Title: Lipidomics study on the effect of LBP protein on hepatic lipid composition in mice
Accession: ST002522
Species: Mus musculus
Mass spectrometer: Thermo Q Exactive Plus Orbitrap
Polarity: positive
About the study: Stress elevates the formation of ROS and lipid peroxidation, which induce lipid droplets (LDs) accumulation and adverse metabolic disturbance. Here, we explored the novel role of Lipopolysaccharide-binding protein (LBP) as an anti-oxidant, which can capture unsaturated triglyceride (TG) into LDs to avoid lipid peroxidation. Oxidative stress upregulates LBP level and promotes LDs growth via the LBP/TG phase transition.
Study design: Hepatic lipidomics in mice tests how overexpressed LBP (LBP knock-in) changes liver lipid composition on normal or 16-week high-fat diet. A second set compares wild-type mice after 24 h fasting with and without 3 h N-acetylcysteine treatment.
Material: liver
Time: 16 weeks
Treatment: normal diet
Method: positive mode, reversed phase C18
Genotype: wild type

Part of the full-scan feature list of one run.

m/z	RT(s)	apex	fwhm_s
565.9135	1212	9.7e4	12
219.1755	1212	7.9e4	24
992.9626	1213	5.7e5	5
978.9473	1213	5.5e5	4
288.2546	1213	1.3e5	21
356.3539	1213	1.2e5	24
265.2538	1213	1.0e5	19
378.9796	1213	7.8e4	7
251.1288	1213	7.2e4	9
476.3608	1213	7.1e4	5
853.7311	1214	1.6e5	12
485.3619	1214	1.1e5	19
464.8458	1214	1.1e5	11
290.2703	1214	9.6e4	25
211.1702	1214	7.2e4	5
280.0726	1214	6.4e4	7
262.0513	1216	3.5e5	140
265.0046	1216	1.1e5	14
1690.5144	1216	1.1e5	11
942.7377	1216	8.8e4	7
241.2232	1216	8.4e4	11
428.9210	1216	7.1e4	18
685.4393	1216	6.7e4	10
610.5448	1216	6.7e4	29
447.3501	1216	6.5e4	15
205.1233	1216	6.3e4	7
220.0403	1216	6.1e4	13
243.0204	1217	3.0e5	138
210.0806	1217	1.8e5	25
393.1020	1217	1.5e5	18
232.0624	1217	1.4e5	26
214.2538	1217	1.1e5	159
427.8063	1217	8.4e4	8
219.2119	1217	7.8e4	24
207.1753	1217	7.0e4	10
881.7629	1219	3.7e5	15
891.8164	1219	1.5e5	12
802.7019	1219	1.5e5	14
600.4719	1219	9.2e4	15
423.0659	1219	6.8e4	8
295.1548	1219	6.7e4	14
394.8395	1219	5.7e4	14
335.2223	1219	5.3e4	17
432.2826	1220	2.3e5	11
476.3090	1220	2.3e5	21
388.2558	1220	2.2e5	50
520.3356	1220	2.2e5	21
413.2684	1220	1.8e5	22
827.7150	1220	1.2e5	14
584.4763	1220	8.8e4	18
432.3344	1220	7.6e4	22
287.2229	1220	6.9e4	14
609.4570	1220	5.8e4	7
277.9115	1221	4.6e5	26
1691.5188	1221	1.2e5	12
306.9744	1221	8.3e4	14
532.8338	1221	8.1e4	17
544.4237	1221	5.5e4	11
899.7514	1223	6.4e5	11
845.7046	1223	6.0e5	14
564.3622	1223	1.8e5	21
403.8583	1223	8.6e4	14
929.7939	1223	7.2e4	6
370.3333	1223	5.8e4	15
951.7639	1223	5.1e4	8
874.7393	1224	6.5e5	14
871.7200	1224	3.7e5	14
310.0099	1224	2.1e5	25
847.7093	1224	1.4e5	18
335.8702	1224	1.1e5	20
876.7429	1224	8.7e4	10
928.7857	1224	7.4e4	6
316.8858	1224	7.1e4	13
414.2717	1224	5.2e4	12
345.8993	1225	6.5e5	32
295.9580	1225	6.1e5	24
216.9240	1225	4.4e5	25
312.8900	1225	2.2e5	15
363.9457	1225	2.1e5	26
308.8599	1225	1.5e5	25
218.9211	1225	1.3e5	21
433.0954	1225	1.2e5	18
314.8868	1225	1.1e5	11
243.9431	1225	1.1e5	22
471.8464	1225	8.7e4	21
539.8348	1225	6.1e4	21
361.8734	1225	4.8e4	6
448.8660	1227	9.0e4	20
445.9859	1227	8.5e4	21
380.8782	1227	8.4e4	15
681.4966	1227	6.6e4	20
444.8355	1227	5.6e4	14
608.3895	1228	1.7e5	21
431.9341	1228	1.5e5	24
652.4158	1228	1.2e5	24
281.9060	1228	7.2e4	32
414.8884	1228	6.2e4	21
228.2699	1230	1.8e5	38
261.1325	1230	1.3e5	42
392.9958	1230	1.1e5	38
696.4422	1230	8.7e4	21
414.8705	1230	6.8e4	34
417.8817	1230	6.2e4	19
659.4866	1230	6.1e4	13
305.1588	1231	1.1e5	42
512.8235	1231	7.6e4	20
637.4728	1231	6.9e4	14
349.1854	1231	6.3e4	18
740.4682	1231	6.1e4	17
516.8545	1231	5.0e4	8
621.8463	1232	6.6e4	17
354.8963	1232	6.3e4	31
413.8872	1234	3.9e5	31
420.8874	1234	3.0e5	25
488.8756	1234	2.5e5	22
352.8994	1234	2.0e5	25
617.8517	1234	1.5e5	19
422.8844	1234	1.0e5	22
753.8276	1234	9.9e4	21
553.8575	1234	9.2e4	18
447.9072	1234	8.8e4	22
580.8109	1234	5.9e4	15
626.8496	1234	5.4e4	14
294.9406	1235	3.7e5	24
481.8754	1235	3.4e5	28
556.8636	1235	2.1e5	21
624.8522	1235	1.8e5	19
340.9335	1235	1.6e5	31
685.8396	1235	1.3e5	22
760.8269	1235	1.2e5	15
364.1234	1235	8.7e4	32
270.9792	1235	7.8e4	28
964.7926	1235	5.4e4	11
430.8421	1235	5.2e4	28
694.8367	1235	4.8e4	13
634.8805	1237	6.3e5	15
232.1169	1237	2.9e5	39
906.8320	1237	2.2e5	14
476.9093	1237	1.7e5	22
608.8811	1237	1.4e5	18
828.8154	1237	9.0e4	17
490.8728	1237	8.6e4	21
896.8035	1237	7.3e4	13
472.9053	1237	6.0e4	18
515.8958	1237	5.2e4	10
566.8920	1238	9.3e5	18
702.8683	1238	5.7e5	15
770.8560	1238	4.3e5	15
838.8436	1238	3.3e5	15
549.8634	1238	2.8e5	25
446.8903	1238	2.6e5	22
408.9215	1238	2.1e5	28
544.8969	1238	1.5e5	20
974.8193	1238	1.4e5	12
692.8392	1238	1.3e5	17
301.1422	1238	1.3e5	35
582.8662	1238	1.3e5	20
764.8396	1238	1.2e5	18
1042.8080	1238	1.1e5	12
640.8379	1238	1.0e5	17
589.8566	1238	1.0e5	24
848.8006	1238	9.8e4	15
786.8298	1238	9.8e4	17
650.8548	1238	8.5e4	20
832.8271	1238	8.4e4	20
618.8349	1238	7.2e4	25
708.8245	1238	7.1e4	18
754.8103	1238	7.0e4	17
776.8115	1238	6.6e4	14
558.8612	1238	6.5e4	19
310.9145	1238	6.1e4	32
346.0112	1238	5.0e4	11
474.9433	1238	4.8e4	15
883.7766	1239	1.0e6	6
901.7659	1239	6.5e5	6
855.7468	1239	6.4e5	6
881.7656	1239	5.8e5	8
845.7054	1239	4.6e5	7
899.7504	1239	4.5e5	6
879.7491	1239	3.7e5	8
579.5384	1239	3.0e5	8
897.7355	1239	2.6e5	10
551.5068	1239	2.3e5	10
368.8849	1239	2.1e5	29
644.8361	1239	2.0e5	21
436.8733	1239	2.0e5	22
514.8782	1239	1.9e5	20
696.8513	1239	1.6e5	20
780.8120	1239	1.4e5	18
572.8499	1239	1.3e5	18
540.8932	1239	1.2e5	18
612.8850	1239	1.1e5	22
680.8735	1239	9.7e4	17
916.7868	1239	9.5e4	12
303.8993	1239	9.3e4	34
906.7640	1239	8.8e4	6
821.8145	1239	8.3e4	12
283.1769	1239	8.1e4	18
844.7978	1239	7.6e4	15
365.1375	1239	7.4e4	35
602.8633	1239	7.2e4	25
458.8331	1239	7.1e4	35
439.8748	1239	6.4e4	22
889.8065	1239	6.1e4	8
349.8940	1239	5.4e4	28
504.8619	1241	1.5e5	20
363.9318	1241	9.4e4	18
718.8428	1241	9.0e4	20
748.8602	1241	6.8e4	14
1110.7960	1241	6.6e4	11
670.8506	1241	6.2e4	18
816.8485	1241	5.9e4	12
968.8018	1241	5.4e4	10
902.8212	1242	7.0e5	8
848.7735	1242	5.3e5	14
900.8086	1242	5.2e5	7
872.7761	1242	4.7e5	8
904.8352	1242	4.1e5	8
492.8872	1242	3.9e5	27
898.7918	1242	2.5e5	10
628.8632	1242	2.0e5	21
890.7853	1242	1.2e5	12
686.8224	1242	6.3e4	22
984.7771	1242	5.0e4	11
440.8719	1244	4.6e5	27
508.8601	1244	3.5e5	24
272.9459	1244	2.8e5	39
560.8749	1244	2.7e5	24
242.9269	1244	2.7e5	32
576.8477	1244	2.4e5	22
712.8237	1244	1.8e5	21
378.9023	1244	1.6e5	24
232.9094	1244	1.3e5	32
482.8592	1244	9.6e4	32
550.8457	1244	8.2e4	27
822.7994	1244	6.3e4	15
456.8457	1244	5.7e4	25
702.7959	1244	4.9e4	14
300.8970	1245	2.2e5	28
534.8757	1245	7.4e4	25
424.8992	1248	5.4e5	29
372.8839	1248	3.3e5	29
570.8304	1248	8.3e4	30
638.8190	1248	6.5e4	22
706.8066	1248	6.0e4	20
524.8328	1248	4.8e4	8
876.8067	1249	1.1e6	4
304.8962	1249	7.0e5	37
878.8203	1249	5.0e5	7
850.7912	1249	3.5e5	10
378.8406	1249	7.5e4	31
680.8080	1249	6.0e4	14
317.9044	1249	5.8e4	32
442.8722	1249	5.8e4	36
514.8172	1249	5.7e4	18
622.8452	1249	5.5e4	25
236.9084	1249	5.5e4	31
294.8678	1249	5.0e4	39
852.8066	1251	7.8e5	7
857.7622	1251	6.7e5	7
880.8377	1251	6.0e5	7
873.7361	1251	4.6e5	7
885.7936	1251	3.9e5	7
824.7752	1251	3.6e5	7
829.7308	1251	2.9e5	7
883.7772	1251	2.7e5	7
897.7353	1251	1.9e5	11
881.7629	1252	2.5e5	8
786.6059	1252	1.1e5	14
896.7236	1252	8.6e4	6
446.8289	1252	7.8e4	20
554.8558	1252	6.7e4	32
760.5896	1253	1.9e5	11
430.8563	1253	7.2e4	30
470.8926	1253	6.1e4	35
544.8319	1253	5.9e4	48
475.8586	1253	5.6e4	89
476.8440	1253	5.3e4	48
612.8204	1253	4.8e4	28
450.8273	1255	5.9e4	28
320.8702	1255	5.5e4	27
502.8430	1256	1.1e5	30
310.8526	1258	7.9e4	44
351.8557	1258	5.5e4	38
806.5747	1262	6.8e4	14
283.8915	1263	5.3e4	68
407.8702	1270	4.9e4	122
874.7915	1273	7.8e5	6
902.8228	1273	4.7e5	6
758.5748	1273	4.5e5	8
852.8069	1273	4.5e5	6
904.8376	1273	4.2e5	6
880.8378	1273	3.2e5	7
881.7625	1273	3.2e5	7
850.7910	1273	3.0e5	7
879.7476	1273	2.6e5	7
848.7758	1273	2.5e5	6
760.5895	1273	2.5e5	8
900.8070	1273	2.4e5	6
824.7758	1273	2.3e5	6
782.5750	1273	2.3e5	6
872.7754	1273	2.2e5	6
897.7361	1273	1.8e5	7
895.7192	1273	1.7e5	7
857.7626	1273	1.3e5	8
784.5895	1273	1.2e5	9
806.5751	1273	1.1e5	9
810.6058	1273	9.6e4	10
908.8691	1273	9.3e4	17
829.7307	1273	6.5e4	18
885.7932	1280	6.8e4	17
536.1685	1283	3.7e5	13
758.5744	1306	2.6e5	6
760.5891	1306	2.0e5	7
876.8064	1307	1.9e5	7
878.8195	1324	6.4e4	14
758.5740	1325	1.9e5	8
876.8058	1325	1.3e5	7
874.7903	1325	9.5e4	7
850.7898	1325	4.8e4	14
876.8067	1343	1.3e5	6
850.7904	1343	5.5e4	11
876.8059	1355	2.3e5	8
852.8056	1355	2.0e5	8
874.7898	1355	1.6e5	7
880.8363	1355	1.5e5	7
878.8194	1355	1.3e5	7
902.8200	1355	9.2e4	6
857.7609	1355	7.1e4	10
876.8055	1363	2.0e5	7
881.7612	1363	9.9e4	8
876.8060	1371	2.2e5	6
874.7894	1371	1.6e5	6
852.8057	1371	1.5e5	7
880.8372	1371	1.2e5	7
881.7607	1371	1.1e5	6
758.5738	1417	2.3e5	7
876.8054	1417	2.0e5	7
880.8367	1418	1.3e5	15
